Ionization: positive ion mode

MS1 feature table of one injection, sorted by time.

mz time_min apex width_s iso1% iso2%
235.181 0.14 1.5e5 7 18 -
309.004 0.14 3.5e4 25 - -
308.001 0.58 2.2e5 17 - -
235.181 0.58 1.3e5 9 - -
376.039 0.58 4.7e4 7 - -
378.035 0.58 4.4e4 10 - -
235.180 0.77 1.3e5 18 2 -
309.997 0.86 1.6e5 24 - -
235.180 0.99 1.3e5 11 21 -
609.269 1.05 3.7e4 97 - -
311.001 1.05 3.1e4 18 - -
311.995 1.08 5.6e4 38 - -
378.036 1.08 4.6e4 18 - -
309.004 1.08 3.1e4 21 - -
308.001 1.24 2.3e5 17 15 -
311.995 1.24 5.8e4 15 20 9
378.035 1.24 4.2e4 26 - -
235.180 1.51 1.2e5 10 - -
311.994 1.54 4.4e4 10 - -
378.035 1.54 3.7e4 24 - -
235.180 1.72 1.3e5 18 20 -
235.180 1.95 1.5e5 21 - -
376.038 1.95 5.5e4 66 15 88
311.001 1.95 3.1e4 55 - -
311.995 2.14 6.0e4 66 - -
378.035 2.14 4.7e4 20 11 26
236.184 2.14 3.0e4 28 - -
308.001 2.27 1.7e5 10 - -
235.180 2.42 1.2e5 21 22 -
378.035 2.47 3.6e4 13 - -
235.180 2.80 1.1e5 14 - -
311.995 2.97 4.2e4 21 - -
376.038 3.03 4.5e4 29 - -
376.038 3.14 3.8e4 13 - -
235.180 3.46 1.3e5 27 22 -
376.038 3.46 4.5e4 12 16 88
609.269 3.54 3.5e4 175 - -
235.180 3.68 1.1e5 15 - -
376.038 3.68 3.9e4 13 - -
235.180 3.84 1.2e5 16 - -
376.038 3.87 3.7e4 31 - -
235.180 4.07 1.1e5 11 20 -
311.995 4.21 3.6e4 12 - -
378.035 4.44 3.4e4 40 14 -
376.038 4.51 3.9e4 8 - -
311.995 4.63 3.9e4 30 21 10
378.035 4.83 3.7e4 19 - -
235.180 5.25 1.1e5 19 21 -
376.038 5.31 4.2e4 17 - -
378.035 5.31 3.8e4 22 - -
235.180 5.53 1.2e5 17 - -
376.038 5.53 3.9e4 10 19 95
376.038 5.70 3.4e4 14 - -
235.180 5.87 1.2e5 12 21 -
376.038 5.90 4.1e4 7 - -
378.041 6.15 9.4e5 7 - -
609.269 6.15 1.9e5 9 - -
609.305 6.15 1.6e5 9 - -
235.181 6.15 1.2e5 11 - -
376.040 6.15 6.4e4 9 - -
281.080 6.21 1.5e5 7 - -
378.035 6.21 1.4e5 9 16 29
519.177 6.21 1.1e5 7 - -
522.202 6.21 3.8e4 7 - -
723.195 6.21 3.7e4 7 - -
177.062 6.24 7.2e4 9 - -
281.077 6.24 3.1e4 9 - -
147.077 6.24 3.1e4 9 - -
325.117 6.28 1.7e5 10 - -
325.120 6.28 6.8e4 10 - -
427.095 6.28 5.9e4 6 - -
414.045 6.28 3.7e4 9 - -
385.092 6.30 3.8e4 10 - -
493.117 6.30 3.0e4 11 - -
377.041 6.33 3.5e4 13 - -
1189.433 6.33 3.2e4 12 59 -
249.206 6.36 3.0e4 13 - -
489.191 6.43 6.6e4 8 - -
276.117 6.43 4.7e4 11 - -
276.119 6.46 2.3e5 7 - -
618.235 6.46 1.7e5 9 22 -
381.079 6.46 1.6e5 18 17 -
494.153 6.46 1.3e5 18 - -
360.156 6.46 3.9e4 22 - -
276.114 6.46 3.1e4 7 - -
1044.382 6.49 2.2e5 12 43 17
490.176 6.49 1.6e5 13 16 -
458.186 6.49 1.2e5 7 - -
723.195 6.49 9.0e4 13 28 -
264.070 6.49 5.3e4 15 - -
503.208 6.49 5.1e4 7 - -
836.270 6.49 3.3e4 12 - -
685.239 6.51 8.3e4 12 - -
1386.496 6.51 7.8e4 12 49 -
343.123 6.51 5.1e4 7 - -
522.202 6.51 5.0e4 11 - -
702.282 6.51 3.9e4 12 - -
475.176 6.51 3.5e4 13 - -
266.232 6.51 3.5e4 13 - -
1065.311 6.51 3.3e4 12 - -
707.221 6.51 3.2e4 12 - -
783.216 6.51 3.1e4 13 - -
360.150 6.55 9.7e5 15 15 3
702.266 6.55 5.9e5 13 20 -
235.180 6.55 1.6e5 36 21 -
360.146 6.55 1.3e5 15 23 24
360.141 6.55 1.2e5 15 - -
738.151 6.55 4.8e4 13 - -
623.214 6.58 9.1e4 12 22 -
380.032 6.58 7.1e4 25 - -
504.192 6.58 6.3e4 8 - -
606.187 6.58 3.2e4 10 - -
264.071 6.62 1.8e5 13 20 -
264.066 6.62 3.4e4 12 - -
325.113 6.71 5.4e4 13 - -
266.232 6.71 4.2e4 18 - -
235.179 6.77 4.3e4 78 - -
242.087 6.85 6.0e4 24 - -
377.041 7.04 4.8e4 50 - -
235.180 7.08 1.4e5 16 20 -
171.112 7.14 3.4e4 13 - -
1230.771 7.18 4.4e4 7 65 -
377.041 7.31 4.9e4 10 - -
366.284 7.31 4.3e4 6 - -
1218.771 7.31 3.3e4 11 - -
159.113 7.33 2.7e5 10 - -
159.112 7.33 7.8e4 10 - -
159.111 7.33 6.9e4 10 - -
1219.773 7.33 4.1e4 5 - -
236.184 7.33 3.0e4 32 - -
1495.838 7.33 3.0e4 27 - -
379.038 7.36 4.3e4 67 - -
378.026 7.42 4.6e4 41 - -
235.180 7.45 1.6e5 21 - -
380.032 7.48 8.3e4 30 - -
376.029 7.48 5.1e4 454 - -
380.032 7.68 8.1e4 266 21 -
266.232 7.68 4.0e4 42 - -
379.038 7.71 3.9e4 38 - -
235.180 7.76 1.4e5 10 - -
236.184 7.85 3.3e4 16 - -
308.091 8.22 3.1e4 53 - -
266.232 8.26 3.3e4 16 - -
236.184 8.35 3.0e4 64 - -
379.038 8.38 4.1e4 50 - -
266.232 8.46 3.8e4 114 - -
469.353 8.73 3.2e4 42 41 -
379.038 9.19 3.6e4 47 - -
235.180 9.22 1.3e5 44 - -
469.353 9.39 3.7e4 42 - -
236.184 9.39 3.1e4 23 - -
308.091 9.82 2.8e5 6 - -
308.088 9.82 7.0e4 6 - -
377.068 10.01 3.7e4 12 - -
379.038 10.04 3.3e4 32 - -
437.972 10.14 3.0e4 15 - -
210.061 10.23 9.3e4 11 - -
438.980 10.25 6.8e4 14 - -
210.061 10.29 1.0e5 11 - -
437.972 10.29 8.2e4 12 - -
409.019 10.29 7.3e4 14 12 -
402.087 10.29 5.1e4 11 - -
332.134 10.75 3.8e4 10 - -
379.038 10.81 4.0e4 71 10 -
235.180 10.84 1.5e5 114 20 -
259.092 10.89 8.1e4 12 - -
171.076 10.89 5.2e4 18 - -
378.026 10.89 4.1e4 286 - -
171.076 10.92 4.4e4 14 - -
307.083 11.24 6.2e4 19 32 -
469.353 11.48 3.4e4 69 - -
235.180 11.51 1.4e5 22 - -
266.232 11.62 3.6e4 56 - -
235.180 11.65 1.4e5 13 25 -
469.353 11.87 3.7e4 29 42 -
379.038 11.97 3.8e4 65 22 53
173.128 12.11 3.3e5 11 10 -
235.181 12.11 9.6e4 14 - -
173.126 12.11 7.2e4 11 - -
173.127 12.11 5.3e4 11 - -
1232.788 12.11 4.2e4 7 - -
380.300 12.11 3.1e4 9 - -
236.184 12.39 3.4e4 20 - -
469.353 12.42 3.8e4 27 - -
173.128 12.50 1.8e5 9 17 -
173.128 12.56 2.8e5 8 11 -
173.126 12.56 4.4e4 8 - -
173.129 12.56 4.0e4 6 - -
811.917 12.56 3.1e4 12 - -
236.184 12.77 3.6e4 60 - -
270.154 12.81 1.3e5 8 - -
253.128 12.81 6.7e4 6 - -
270.153 12.81 3.7e4 8 - -
1146.752 12.87 3.3e4 123 - -
235.180 12.93 1.7e5 64 18 -
781.260 13.02 5.9e4 9 - -
798.287 13.02 5.1e4 9 - -
469.353 13.12 4.8e4 33 - -
235.180 13.24 1.7e5 48 - -
469.353 13.48 4.9e4 147 - -
